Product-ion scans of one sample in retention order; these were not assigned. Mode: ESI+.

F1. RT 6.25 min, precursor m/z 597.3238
125.1008 4
211.0961 8
335.2267 4
335.2535 6
409.2215 28
410.2184 7
437.2159 5
594.3455 5
595.3483 37
597.3271 100

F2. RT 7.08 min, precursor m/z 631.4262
317.1782 25
318.1795 4
319.2261 10
333.1601 3
333.2031 13
335.1905 100
336.1937 28
337.1947 7
337.2359 5
351.1638 2
353.1997 92
354.2050 19
355.2002 3
371.2100 5

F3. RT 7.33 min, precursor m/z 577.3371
333.2060 5
559.3275 13
560.3237 7
575.3162 9
577.3346 100

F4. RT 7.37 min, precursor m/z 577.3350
317.2069 4
337.2077 6
574.3362 5
575.3192 8
577.3361 100

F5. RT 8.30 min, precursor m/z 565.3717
211.0941 5
267.1200 5
377.2694 4
563.3591 8
565.3730 100

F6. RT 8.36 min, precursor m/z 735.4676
209.0778 7
227.1266 6
437.2178 10
547.3630 15
548.3674 5
599.5010 5
717.4578 6
718.4455 7
732.4354 16
733.4498 40
735.4631 100

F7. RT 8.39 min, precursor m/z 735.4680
227.1315 5
437.2112 5
547.3591 7
548.3752 4
715.4386 5
717.4361 6
732.4472 7
733.4449 25
735.4675 100

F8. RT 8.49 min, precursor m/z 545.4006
319.2192 2
545.4011 100

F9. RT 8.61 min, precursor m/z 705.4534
227.1317 5
319.2238 11
409.2198 12
410.2296 4
517.3512 7
518.3605 4
545.3466 6
546.3458 4
561.4781 5
702.4339 7
702.4672 9
703.4728 24
705.4548 100

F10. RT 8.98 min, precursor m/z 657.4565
310.2823 5
657.4547 100

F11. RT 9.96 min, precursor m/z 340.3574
88.0764 12
340.3570 100

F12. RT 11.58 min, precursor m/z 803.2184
380.7564 2
409.2690 5
438.2887 5
439.2898 3
447.2896 3
467.3179 4
467.8156 2
496.3286 8
525.3422 3
554.3654 2
554.8802 2
737.5085 2
795.5525 3
803.2197 100

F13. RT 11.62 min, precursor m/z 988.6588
87.0456 4
99.0830 4
157.1218 4
200.1186 5
287.1824 5
307.2658 4
475.2914 4
533.3271 5
591.3782 4
649.4164 6
765.4943 8
986.1737 4
988.6634 100

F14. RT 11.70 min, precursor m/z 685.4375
649.4085 5
685.4385 100

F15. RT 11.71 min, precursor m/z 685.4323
683.4565 4
683.5230 4
685.4357 100

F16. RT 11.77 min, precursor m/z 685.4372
685.4369 100

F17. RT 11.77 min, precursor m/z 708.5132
439.2044 11
495.2658 68
496.2722 24
497.2698 5
551.3295 98
552.3340 37
553.3329 6
607.3920 100
608.3953 49
609.3969 9
663.4549 91
664.4577 51
665.4612 12
705.4750 2

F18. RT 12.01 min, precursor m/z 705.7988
394.2463 6
417.2517 5
475.2985 4
495.2638 15
551.3236 11
552.3292 4
591.3638 5
607.3965 11
608.3942 7
655.9514 5
663.4560 11
690.1308 5
690.4700 10
705.7971 100

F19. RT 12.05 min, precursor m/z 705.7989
394.2457 4
475.2859 4
481.3061 6
495.2637 10
510.3225 4
551.3301 9
607.3947 12
608.3944 6
663.4568 8
690.1373 4
690.4588 7
690.8046 6
691.1407 3
705.7991 100

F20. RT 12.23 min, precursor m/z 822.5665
99.0809 3
409.7707 4
438.2911 6
467.3065 4
496.8277 5
525.8531 3
554.3662 4
583.3893 5
583.9058 3
822.5679 100

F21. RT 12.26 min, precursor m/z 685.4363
685.4335 100

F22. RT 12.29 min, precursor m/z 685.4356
683.4467 5
685.4347 100

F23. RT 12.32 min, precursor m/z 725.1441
685.4367 54
686.4385 25
687.4301 8
709.4736 9
709.8055 12
725.1459 100

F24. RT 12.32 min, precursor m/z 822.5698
380.2466 4
389.2525 3
409.2632 2
438.2921 3
438.7896 3
467.3076 4
467.8052 3
496.3375 3
525.3398 3
554.3737 3
583.8942 4
612.4126 3
641.4298 3
822.5667 100

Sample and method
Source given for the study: food metagenome
Instrument: maXis
Setting: solid material, frozen
Material: Grain_mixtures_zoo_foods_soy_base
Extract: ethanol-water (19:1)
Food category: food_source_plant
Method: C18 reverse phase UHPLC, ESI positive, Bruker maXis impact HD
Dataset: GFOP - Food - Beverage - Data set 1
